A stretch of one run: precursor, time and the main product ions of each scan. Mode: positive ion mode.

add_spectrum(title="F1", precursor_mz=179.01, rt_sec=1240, mass=np.array([136.93, 161.05, 120.91, 151.01, 137.81, 122.97, 108.92, 118.97, 95.03, 135.11, 132.93, 179.05, 107.02]), ab=np.array([100, 65, 23, 22, 18, 15, 12, 10, 8, 8, 7, 7, 3]))

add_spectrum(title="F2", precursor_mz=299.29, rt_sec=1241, mass=np.array([268.27, 281.03, 271.32, 98.90, 238.18, 254.21, 253.01, 282.24, 263.24, 239.21, 241.13, 203.20, 237.10, 224.83, 240.20, 211.15, 99.95, 110.85]), ab=np.array([100, 84, 62, 59, 51, 39, 39, 34, 27, 24, 22, 19, 18, 17, 16, 14, 13, 13]))

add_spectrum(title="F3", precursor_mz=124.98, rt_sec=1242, mass=np.array([106.92, 96.91, 124.96, 82.89, 80.83, 68.89, 78.88, 66.95, 104.32]), ab=np.array([100, 57, 18, 14, 9, 8, 5, 3, 2]))

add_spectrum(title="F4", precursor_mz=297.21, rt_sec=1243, mass=np.array([251.03, 269.06, 131.85, 279.20, 177.91, 225.00, 253.00]), ab=np.array([100, 33, 12, 11, 5, 5, 2]))

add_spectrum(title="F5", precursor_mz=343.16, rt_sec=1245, mass=np.array([297.18, 282.31, 325.09, 240.25, 177.90]), ab=np.array([100, 75, 12, 11, 2]))

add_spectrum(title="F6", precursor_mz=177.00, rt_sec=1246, mass=np.array([159.04, 135.00, 120.92, 148.97, 145.04, 106.96, 177.08, 118.90, 94.94, 133.01, 130.95, 88.96, 104.88, 93.06, 108.93, 133.97, 116.90, 80.92]), ab=np.array([100, 42, 41, 33, 18, 13, 9, 9, 6, 6, 4, 4, 4, 4, 3, 3, 3, 3]))

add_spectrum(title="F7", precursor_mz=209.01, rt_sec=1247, mass=np.array([191.01, 193.03, 148.92, 152.99, 166.98, 151.00, 134.92, 163.06, 167.99, 110.97, 209.03, 122.85, 180.95, 120.97, 124.91, 173.04, 94.91, 136.93]), ab=np.array([100, 49, 34, 32, 31, 29, 27, 26, 22, 15, 14, 14, 12, 11, 9, 9, 9, 9]))

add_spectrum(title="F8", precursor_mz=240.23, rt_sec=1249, mass=np.array([108.95, 94.97, 183.15, 240.21, 82.93, 222.07, 182.46, 165.03, 123.04, 80.80, 84.96, 199.04, 198.32, 193.81, 212.04, 70.94, 205.28, 111.03]), ab=np.array([100, 78, 68, 65, 23, 20, 20, 20, 18, 14, 13, 11, 11, 10, 8, 7, 6, 5]))

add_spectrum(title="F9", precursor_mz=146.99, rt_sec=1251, mass=np.array([105.78, 118.95, 104.76, 146.93, 90.97, 128.94]), ab=np.array([100, 50, 24, 17, 5, 3]))

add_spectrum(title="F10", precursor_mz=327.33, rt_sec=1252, mass=np.array([309.13, 282.25, 251.03, 291.16, 266.18, 197.00, 280.98, 327.05, 267.18, 277.38, 253.05, 122.99, 285.13, 269.21, 207.08, 227.18, 158.99, 255.09]), ab=np.array([100, 51, 35, 34, 32, 21, 21, 18, 17, 15, 15, 13, 13, 12, 11, 10, 10, 10]))

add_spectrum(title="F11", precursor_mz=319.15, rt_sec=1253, mass=np.array([255.04, 301.05, 261.04, 186.89, 257.31, 188.01, 259.15, 273.16, 256.02, 283.17, 282.46, 207.07, 248.01, 122.88, 162.98, 160.94, 277.27, 277.99]), ab=np.array([100, 64, 30, 28, 26, 14, 11, 10, 8, 6, 6, 6, 5, 5, 5, 4, 4, 4]))

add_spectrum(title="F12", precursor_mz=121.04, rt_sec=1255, mass=np.array([92.80, 104.92, 120.89, 78.89, 90.84]), ab=np.array([100, 44, 40, 13, 2]))

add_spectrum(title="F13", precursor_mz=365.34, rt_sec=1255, mass=np.array([347.30, 307.26, 305.21, 277.05, 293.20, 319.09, 323.58, 291.20, 273.12, 337.23, 303.25, 304.19, 301.12, 287.25, 329.23, 267.08, 265.08, 237.19]), ab=np.array([100, 60, 25, 24, 24, 23, 17, 12, 11, 9, 9, 8, 7, 7, 7, 6, 6, 6]))

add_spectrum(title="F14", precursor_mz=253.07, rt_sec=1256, mass=np.array([235.07, 217.15, 225.16, 136.92, 122.95, 211.23, 195.09, 207.09, 192.98, 178.94, 212.02, 175.03, 165.07, 176.90, 125.00, 150.86, 108.85, 133.29]), ab=np.array([100, 31, 15, 15, 15, 15, 15, 14, 13, 12, 10, 10, 8, 8, 7, 6, 5, 5]))

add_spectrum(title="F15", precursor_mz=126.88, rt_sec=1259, mass=np.array([109.00, 98.95, 84.90, 56.85, 82.93, 80.91, 126.96, 96.97, 68.88, 95.06]), ab=np.array([100, 20, 12, 7, 6, 6, 5, 4, 4, 3]))

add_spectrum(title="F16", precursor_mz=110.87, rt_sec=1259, mass=np.array([90.41, 68.92, 92.92, 110.81, 99.37, 82.80, 89.71, 54.90]), ab=np.array([100, 26, 20, 19, 14, 12, 7, 3]))

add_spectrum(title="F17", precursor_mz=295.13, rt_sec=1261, mass=np.array([277.19, 221.02, 239.11, 237.18, 249.06, 259.16, 207.05, 233.07, 162.97, 235.06, 122.86, 177.07, 267.18, 165.01, 195.12, 203.10, 225.05, 191.08]), ab=np.array([100, 61, 42, 27, 16, 13, 11, 11, 8, 8, 8, 7, 7, 7, 7, 6, 6, 6]))

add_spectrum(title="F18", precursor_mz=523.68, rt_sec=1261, mass=np.array([505.31, 463.24, 487.21, 465.23, 506.43, 477.31, 461.32, 367.14, 291.03, 305.33, 293.22, 349.29, 449.33, 275.03, 435.27, 249.08, 351.21, 421.51]), ab=np.array([100, 98, 52, 42, 28, 23, 20, 19, 19, 16, 15, 14, 14, 14, 14, 14, 13, 13]))

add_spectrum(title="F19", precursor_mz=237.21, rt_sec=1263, mass=np.array([219.03, 176.99, 179.03, 191.09, 201.13, 122.92, 195.17, 209.07, 163.08, 161.01, 181.01, 151.03, 136.95, 193.13, 109.00, 94.89, 195.95, 152.97]), ab=np.array([100, 31, 21, 18, 17, 16, 13, 13, 13, 9, 9, 7, 6, 5, 5, 4, 4, 4]))

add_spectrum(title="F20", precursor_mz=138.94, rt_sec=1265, mass=np.array([120.89, 96.85, 110.93, 138.97, 94.92, 92.90, 80.89, 97.90, 68.85, 82.93, 56.96, 78.80, 106.92]), ab=np.array([100, 63, 28, 22, 19, 11, 6, 5, 5, 4, 3, 3, 3]))

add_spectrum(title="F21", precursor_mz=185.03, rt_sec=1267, mass=np.array([166.92, 138.97, 157.03, 149.02, 121.00, 169.99, 124.90, 185.00, 143.02, 111.06, 96.82, 141.00, 123.10, 129.02, 143.91, 106.96, 126.82, 80.82]), ab=np.array([100, 75, 47, 46, 46, 32, 20, 16, 14, 14, 11, 10, 9, 9, 8, 8, 7, 6]))

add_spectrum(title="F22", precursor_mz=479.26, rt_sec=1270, mass=np.array([461.34, 419.30, 443.30, 338.30, 421.09, 383.33, 433.34, 405.24, 417.46, 306.95, 347.27, 415.37, 235.04, 435.39, 293.14, 363.38, 277.08, 349.28]), ab=np.array([100, 41, 35, 28, 26, 18, 17, 16, 16, 15, 13, 12, 12, 11, 11, 10, 10, 10]))

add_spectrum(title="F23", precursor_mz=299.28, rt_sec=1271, mass=np.array([281.16, 268.29, 99.00, 282.38, 271.19, 254.19, 238.14, 239.17, 243.15, 225.05, 188.95, 258.31, 263.14, 116.94, 256.26, 177.01, 163.13, 228.08]), ab=np.array([100, 80, 43, 38, 36, 32, 23, 19, 17, 15, 14, 14, 13, 12, 11, 11, 10, 9]))

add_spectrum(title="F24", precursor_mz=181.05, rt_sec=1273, mass=np.array([162.97, 122.92, 138.88, 134.98, 120.96, 153.00, 107.00, 110.90, 108.97, 139.89, 136.87, 148.90, 125.01, 96.89, 92.89, 144.95, 151.17]), ab=np.array([100, 57, 31, 23, 19, 15, 10, 8, 7, 7, 6, 5, 4, 4, 3, 2, 2]))

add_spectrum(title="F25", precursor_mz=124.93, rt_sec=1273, mass=np.array([106.91, 96.97, 124.87, 82.87, 80.81, 68.81, 78.79]), ab=np.array([100, 83, 20, 15, 8, 5, 3]))

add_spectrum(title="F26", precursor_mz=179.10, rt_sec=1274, mass=np.array([136.89, 161.02, 120.99, 137.89, 151.00, 122.95, 133.04, 118.93, 108.93, 94.95, 106.81, 92.91, 179.12, 134.90]), ab=np.array([100, 80, 31, 21, 18, 17, 12, 10, 9, 9, 5, 4, 3, 2]))

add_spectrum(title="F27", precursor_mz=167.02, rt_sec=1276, mass=np.array([148.93, 139.07, 122.97, 120.90, 125.00, 106.85, 108.96, 110.94, 94.79, 125.86, 96.90, 92.92, 167.10, 82.84, 138.43, 146.17, 110.27, 130.94]), ab=np.array([100, 43, 41, 38, 37, 32, 27, 18, 17, 12, 7, 6, 5, 5, 4, 4, 2, 2]))

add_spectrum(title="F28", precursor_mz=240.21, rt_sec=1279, mass=np.array([183.02, 109.00, 240.23, 94.91, 222.02, 82.88, 80.83, 122.97, 165.11, 212.13, 198.35, 96.91, 199.08, 181.21, 194.13, 164.37, 98.98, 70.78]), ab=np.array([100, 87, 80, 63, 40, 21, 20, 20, 15, 13, 8, 8, 7, 7, 5, 5, 5, 5]))

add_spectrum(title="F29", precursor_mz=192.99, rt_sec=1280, mass=np.array([174.96, 150.94, 136.97, 122.94, 108.97, 146.96, 165.01, 135.01, 132.94, 94.84, 120.96, 106.96, 193.13, 148.91, 118.92, 96.94, 80.81, 151.77]), ab=np.array([100, 64, 39, 37, 33, 28, 21, 18, 12, 12, 11, 8, 7, 7, 5, 5, 5, 4]))

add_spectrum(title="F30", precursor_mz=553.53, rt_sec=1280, mass=np.array([535.24, 493.42, 495.32, 476.63, 517.35, 266.98, 423.31, 465.37, 313.19, 507.16, 321.20, 295.19, 393.24, 405.41, 425.29, 305.24, 237.14, 379.22]), ab=np.array([100, 54, 35, 27, 25, 22, 22, 20, 19, 18, 18, 18, 16, 16, 16, 15, 15, 15]))

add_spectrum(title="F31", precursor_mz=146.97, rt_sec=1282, mass=np.array([105.82, 119.01, 104.92, 147.00, 128.94, 90.92]), ab=np.array([100, 45, 18, 12, 7, 5]))

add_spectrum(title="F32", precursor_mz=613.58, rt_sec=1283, mass=np.array([595.42, 613.48, 521.44, 596.62, 481.20, 539.55, 552.72, 369.24, 335.26, 553.49, 278.98, 483.45, 319.00, 353.20, 337.45, 551.48, 323.20, 497.37]), ab=np.array([100, 85, 37, 24, 24, 23, 23, 22, 22, 21, 20, 19, 17, 17, 16, 15, 14, 14]))

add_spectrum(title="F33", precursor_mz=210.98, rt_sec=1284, mass=np.array([192.99, 150.92, 165.02, 168.94, 137.01, 152.95, 196.11, 183.04, 108.91, 122.95, 147.04, 97.04, 174.89, 135.06, 110.95, 154.99, 94.88, 169.97]), ab=np.array([100, 20, 15, 14, 13, 10, 10, 10, 9, 9, 8, 7, 6, 5, 5, 4, 4, 4]))

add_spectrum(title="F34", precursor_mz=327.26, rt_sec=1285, mass=np.array([309.22, 186.10, 253.11, 266.16, 327.32, 282.30, 269.17, 226.24, 215.13, 233.08, 123.01, 281.08, 265.07, 235.14, 231.23, 251.11, 267.27, 291.34]), ab=np.array([100, 75, 32, 31, 30, 20, 16, 16, 16, 15, 13, 13, 12, 12, 11, 11, 11, 10]))

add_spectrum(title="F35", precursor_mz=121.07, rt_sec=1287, mass=np.array([92.89, 104.87, 120.92, 78.90]), ab=np.array([100, 42, 38, 5]))

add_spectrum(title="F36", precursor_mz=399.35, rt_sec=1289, mass=np.array([296.26, 381.38, 254.93, 259.27, 302.86, 258.24, 244.19, 335.25, 353.20, 311.05, 217.08, 148.01, 245.37, 134.79, 150.14, 288.42, 203.93, 162.19]), ab=np.array([100, 80, 26, 23, 23, 20, 19, 19, 17, 17, 16, 15, 14, 13, 13, 12, 12, 12]))

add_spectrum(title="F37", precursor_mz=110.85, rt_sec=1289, mass=np.array([90.23, 68.86, 111.01, 82.91, 92.92, 99.28]), ab=np.array([100, 21, 15, 14, 13, 9]))

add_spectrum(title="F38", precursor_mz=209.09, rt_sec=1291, mass=np.array([190.96, 152.93, 181.04, 134.94, 151.08, 167.02, 148.88, 124.97, 163.05, 167.97, 193.08, 172.96, 122.94, 165.02, 120.99, 110.84, 136.97, 209.22]), ab=np.array([100, 85, 35, 34, 34, 30, 28, 25, 25, 19, 15, 11, 10, 10, 9, 9, 8, 8]))

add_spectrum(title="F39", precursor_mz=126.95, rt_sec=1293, mass=np.array([108.90, 98.83, 84.83, 80.86, 56.89, 82.81, 126.94, 70.68, 96.96, 68.79]), ab=np.array([100, 18, 17, 8, 5, 5, 4, 3, 3, 2]))

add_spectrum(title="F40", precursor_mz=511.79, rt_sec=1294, mass=np.array([493.38, 349.26, 475.27, 439.41, 265.13, 381.26, 451.33, 353.11, 423.27, 395.24, 297.17, 379.16, 437.31, 503.39, 365.31, 494.48, 267.08, 385.53]), ab=np.array([100, 41, 24, 21, 20, 19, 18, 17, 17, 15, 14, 14, 14, 14, 13, 12, 12, 11]))

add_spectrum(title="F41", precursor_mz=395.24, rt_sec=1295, mass=np.array([377.17, 335.20, 144.88, 255.29, 251.11, 349.19, 241.12, 337.17, 201.05, 158.98, 213.03, 283.25, 297.34, 333.24, 173.03, 146.98, 170.80, 307.18]), ab=np.array([100, 45, 29, 26, 26, 23, 22, 22, 22, 20, 20, 19, 19, 16, 15, 13, 12, 12]))

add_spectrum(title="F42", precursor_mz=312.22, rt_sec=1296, mass=np.array([294.20, 223.97, 270.38, 253.06, 256.15, 269.25, 280.20, 137.15, 240.08, 271.08, 229.94, 284.31, 267.12, 221.39, 283.48, 252.08, 238.16, 265.21]), ab=np.array([100, 22, 19, 17, 15, 15, 14, 12, 12, 12, 10, 10, 10, 9, 9, 8, 8, 7]))

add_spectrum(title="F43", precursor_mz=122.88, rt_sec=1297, mass=np.array([122.99, 80.89, 94.84, 66.84, 56.93, 94.14, 92.97, 78.96, 100.39, 105.90, 105.01, 81.74]), ab=np.array([100, 56, 51, 8, 5, 4, 3, 2, 2, 2, 1, 1]))

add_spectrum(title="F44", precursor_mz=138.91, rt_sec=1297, mass=np.array([120.97, 96.87, 110.89, 94.89, 138.93, 92.96, 97.81, 68.81, 110.24, 95.72, 82.95, 78.78, 80.96]), ab=np.array([100, 44, 23, 18, 15, 10, 7, 5, 5, 5, 4, 3, 3]))

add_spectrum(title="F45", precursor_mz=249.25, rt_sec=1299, mass=np.array([231.04, 191.07, 203.05, 189.04, 213.16, 221.10, 207.05, 207.96, 249.08, 165.04, 192.78, 108.99, 110.87, 122.99, 148.90, 175.11, 160.94, 134.95]), ab=np.array([100, 39, 24, 19, 18, 18, 17, 17, 13, 9, 9, 8, 8, 8, 7, 7, 7, 7]))

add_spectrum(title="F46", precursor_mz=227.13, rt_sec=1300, mass=np.array([191.12, 209.01, 168.95, 127.02, 94.94, 166.93, 149.14, 184.91, 122.90, 164.95, 98.97, 181.02, 121.06, 108.97, 135.06, 171.04, 151.12, 124.92]), ab=np.array([100, 26, 14, 7, 7, 6, 5, 5, 5, 4, 4, 4, 4, 4, 3, 3, 3, 3]))

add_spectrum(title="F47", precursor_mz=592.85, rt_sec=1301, mass=np.array([574.35, 575.48, 532.33, 534.43, 352.88, 533.43, 549.54, 505.37, 380.72, 512.24, 546.19, 493.18, 333.14, 423.18, 531.65, 535.41, 556.26, 557.22]), ab=np.array([100, 78, 34, 32, 31, 29, 23, 21, 20, 20, 19, 19, 19, 18, 18, 16, 16, 16]))

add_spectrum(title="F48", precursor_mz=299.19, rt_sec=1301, mass=np.array([281.13, 268.19, 271.21, 254.20, 98.88, 238.15, 263.20, 282.35, 253.10, 243.26, 123.15, 203.13, 183.21, 216.97, 241.14, 99.90, 278.72, 116.93]), ab=np.array([100, 78, 62, 49, 40, 29, 20, 18, 13, 11, 10, 10, 7, 7, 7, 6, 6, 6]))

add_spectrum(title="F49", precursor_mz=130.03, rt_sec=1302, mass=np.array([130.12, 73.89, 88.87, 111.91, 57.02, 83.90, 108.90, 86.78, 82.94, 98.11, 87.72]), ab=np.array([100, 57, 50, 15, 4, 4, 2, 2, 2, 1, 1]))

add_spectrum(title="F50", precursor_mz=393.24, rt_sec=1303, mass=np.array([375.28, 335.25, 357.19, 333.30, 305.14, 393.20, 331.28, 277.43, 347.29, 235.07, 279.14, 349.34, 317.22, 319.22, 293.10, 329.11, 190.98, 289.06]), ab=np.array([100, 39, 27, 21, 19, 17, 15, 13, 10, 9, 7, 7, 6, 6, 6, 5, 5, 5]))

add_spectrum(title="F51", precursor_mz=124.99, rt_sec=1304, mass=np.array([106.91, 96.93, 124.98, 82.90, 80.88, 68.80, 78.84]), ab=np.array([100, 53, 17, 13, 8, 5, 2]))

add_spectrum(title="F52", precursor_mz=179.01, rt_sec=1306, mass=np.array([136.95, 160.94, 121.00, 137.87, 122.97, 151.00, 118.89, 108.89, 132.98, 95.02, 179.03, 134.93, 107.03, 146.99]), ab=np.array([100, 58, 25, 24, 18, 17, 11, 10, 10, 7, 7, 4, 3, 3]))

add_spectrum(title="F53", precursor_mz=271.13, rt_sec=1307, mass=np.array([243.04, 240.13, 253.16, 201.04, 254.34, 189.22, 256.09, 241.25, 224.94, 211.04, 238.88, 227.08, 271.22, 213.13, 199.03, 145.12, 173.16, 161.10]), ab=np.array([100, 88, 37, 35, 27, 10, 8, 7, 7, 5, 5, 4, 3, 3, 3, 3, 3, 3]))

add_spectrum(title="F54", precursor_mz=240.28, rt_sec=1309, mass=np.array([108.95, 183.04, 94.89, 240.23, 222.10, 80.90, 122.97, 165.15, 82.96, 96.80, 84.90, 212.90, 180.10, 211.96, 98.90, 199.13, 223.05, 198.05]), ab=np.array([100, 88, 72, 55, 35, 22, 22, 21, 18, 12, 9, 9, 7, 5, 4, 4, 4, 3]))

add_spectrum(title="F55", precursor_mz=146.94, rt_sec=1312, mass=np.array([105.72, 118.92, 105.03, 146.99, 90.92, 128.97]), ab=np.array([100, 30, 26, 12, 7, 4]))

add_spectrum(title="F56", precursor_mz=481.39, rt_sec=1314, mass=np.array([463.18, 307.17, 407.30, 421.23, 481.36, 375.25, 334.97, 472.33, 445.29, 393.21, 423.69, 423.00, 321.07, 435.29, 237.12, 419.35, 319.05, 420.16]), ab=np.array([100, 26, 24, 24, 20, 19, 17, 15, 15, 14, 14, 14, 13, 13, 13, 12, 12, 11]))

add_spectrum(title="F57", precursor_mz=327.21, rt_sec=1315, mass=np.array([309.20, 253.17, 226.22, 217.16, 235.28, 282.29, 215.14, 299.19, 291.27, 132.97, 283.14, 327.18, 271.02, 122.95, 249.04, 176.87, 269.16, 98.76]), ab=np.array([100, 59, 46, 38, 37, 35, 22, 19, 19, 18, 17, 16, 15, 15, 15, 15, 14, 14]))

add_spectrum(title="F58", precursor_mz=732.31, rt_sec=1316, mass=np.array([713.80, 643.21, 583.13, 634.68, 543.44, 655.39, 687.60, 278.16, 421.28, 487.18, 657.99, 714.49, 671.54, 221.32, 351.40, 560.31, 625.45, 301.18]), ab=np.array([100, 58, 50, 43, 42, 38, 38, 38, 32, 29, 29, 26, 23, 21, 21, 20, 20, 20]))

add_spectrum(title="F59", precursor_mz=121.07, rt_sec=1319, mass=np.array([92.97, 104.95, 120.95, 78.86, 102.93]), ab=np.array([100, 45, 38, 11, 4]))

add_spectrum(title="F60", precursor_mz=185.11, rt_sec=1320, mass=np.array([167.02, 138.85, 156.99, 149.11, 121.05, 169.93, 143.05, 185.04, 124.99, 110.86, 80.97, 143.81, 96.83, 131.00, 128.85, 108.98, 151.04, 126.84]), ab=np.array([100, 79, 39, 32, 31, 29, 24, 17, 15, 11, 11, 10, 9, 9, 8, 6, 6, 5]))

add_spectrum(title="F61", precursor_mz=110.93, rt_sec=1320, mass=np.array([90.27, 68.88, 99.29, 110.86, 92.92, 82.91, 91.03]), ab=np.array([100, 29, 17, 12, 12, 9, 2]))

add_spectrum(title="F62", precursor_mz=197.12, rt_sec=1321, mass=np.array([178.96, 137.00, 122.96, 168.96, 151.00, 112.88, 138.89, 108.88, 120.94, 161.06, 155.97, 127.01, 155.08, 94.93, 84.91, 181.98, 110.89, 140.97]), ab=np.array([100, 34, 28, 28, 25, 24, 23, 14, 14, 14, 13, 13, 12, 12, 8, 8, 7, 7]))

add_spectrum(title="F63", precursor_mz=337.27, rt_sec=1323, mass=np.array([319.20, 279.09, 277.20, 276.18, 291.17, 275.25, 223.13, 249.01, 221.08, 293.30, 193.01, 265.26, 120.92, 209.05, 235.10, 207.21, 151.03, 301.21]), ab=np.array([100, 40, 27, 16, 14, 13, 11, 11, 11, 10, 9, 9, 9, 8, 8, 8, 8, 8]))

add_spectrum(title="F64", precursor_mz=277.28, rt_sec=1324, mass=np.array([236.02, 235.08, 259.08, 231.16, 253.84, 219.13, 221.15, 241.08, 217.09, 149.02, 159.16, 189.07, 165.06, 177.11, 203.05, 199.10, 249.20, 174.99]), ab=np.array([100, 48, 22, 7, 7, 6, 6, 5, 4, 4, 4, 4, 3, 3, 3, 3, 3, 2]))

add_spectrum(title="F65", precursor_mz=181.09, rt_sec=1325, mass=np.array([162.88, 122.95, 138.84, 120.92, 135.06, 136.87, 152.94, 111.02, 139.85, 180.94, 106.86, 124.93, 145.03, 92.98, 108.77, 165.89, 80.93]), ab=np.array([100, 58, 35, 29, 24, 18, 14, 12, 11, 9, 8, 7, 7, 5, 4, 3, 3]))

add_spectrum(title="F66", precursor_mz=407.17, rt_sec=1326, mass=np.array([389.31, 349.12, 347.26, 371.29, 319.27, 333.12, 205.02, 279.31, 365.48, 321.44, 233.25, 237.14, 363.28, 327.39, 345.21, 406.83, 223.07, 263.26]), ab=np.array([100, 35, 26, 11, 9, 9, 7, 6, 6, 6, 5, 5, 5, 5, 5, 5, 5, 4]))

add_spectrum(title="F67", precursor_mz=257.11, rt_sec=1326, mass=np.array([242.07, 227.10, 239.11, 257.06, 201.19, 238.32, 214.25, 211.17, 199.11, 215.16, 161.06, 186.99, 197.01, 229.08, 213.07]), ab=np.array([100, 47, 14, 7, 5, 5, 4, 3, 3, 3, 3, 2, 2, 2, 2]))

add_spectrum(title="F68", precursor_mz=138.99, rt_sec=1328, mass=np.array([120.91, 96.92, 138.93, 110.92, 94.92, 92.98, 80.92, 97.85, 82.92, 95.84, 68.85]), ab=np.array([100, 45, 24, 21, 18, 14, 7, 6, 5, 5, 4]))

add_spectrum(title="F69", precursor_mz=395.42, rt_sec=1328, mass=np.array([377.30, 335.20, 255.17, 359.34, 337.23, 159.06, 307.09, 241.24, 172.99, 145.06, 201.17, 297.18, 133.10, 269.29, 285.07, 367.20, 213.15, 199.09]), ab=np.array([100, 37, 36, 35, 30, 30, 29, 26, 25, 25, 23, 21, 19, 16, 16, 16, 16, 15]))

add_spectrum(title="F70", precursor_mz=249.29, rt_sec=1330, mass=np.array([231.08, 203.08, 221.12, 190.95, 188.95, 207.01, 138.78, 122.98, 193.24, 161.11, 187.14, 172.97, 204.31, 137.09, 134.98, 148.98, 179.09, 213.12]), ab=np.array([100, 26, 25, 21, 20, 16, 12, 11, 10, 9, 8, 8, 7, 7, 6, 6, 6, 6]))

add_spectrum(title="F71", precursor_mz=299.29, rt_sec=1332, mass=np.array([268.22, 281.14, 254.21, 282.03, 98.93, 253.16, 271.29, 238.13, 239.22, 256.26, 241.07, 243.21, 203.22, 187.10, 237.52, 255.03, 189.00, 263.14]), ab=np.array([100, 83, 55, 53, 46, 42, 41, 24, 16, 15, 15, 13, 12, 12, 11, 10, 9, 9]))

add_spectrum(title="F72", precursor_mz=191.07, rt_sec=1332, mass=np.array([149.02, 135.01, 121.02, 172.92, 163.05, 106.92, 145.03, 94.87, 108.99, 147.01, 132.97, 130.98, 93.00, 122.99, 110.98, 191.02, 170.30, 105.02]), ab=np.array([100, 100, 81, 80, 52, 29, 20, 18, 17, 14, 14, 12, 12, 7, 6, 6, 4, 3]))

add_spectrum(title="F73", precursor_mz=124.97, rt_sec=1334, mass=np.array([106.91, 96.78, 124.88, 82.89, 68.87, 80.82, 78.81, 92.80]), ab=np.array([100, 54, 15, 12, 6, 6, 2, 2]))

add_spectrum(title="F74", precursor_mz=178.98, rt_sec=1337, mass=np.array([136.94, 161.04, 120.98, 137.89, 151.00, 108.87, 122.88, 132.98, 118.92, 106.89, 94.96, 135.08, 179.01, 143.08, 93.05]), ab=np.array([100, 56, 31, 25, 18, 14, 14, 13, 11, 5, 5, 5, 5, 3, 2]))

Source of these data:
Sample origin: Echinacea purpurea
Instrument: LTQ XL
Run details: material: root extract
Study: Analysis of botanicals and botanical supplements by LC-MS/MS-based molecular networking: approaches for annotating plant metabolites and authentication
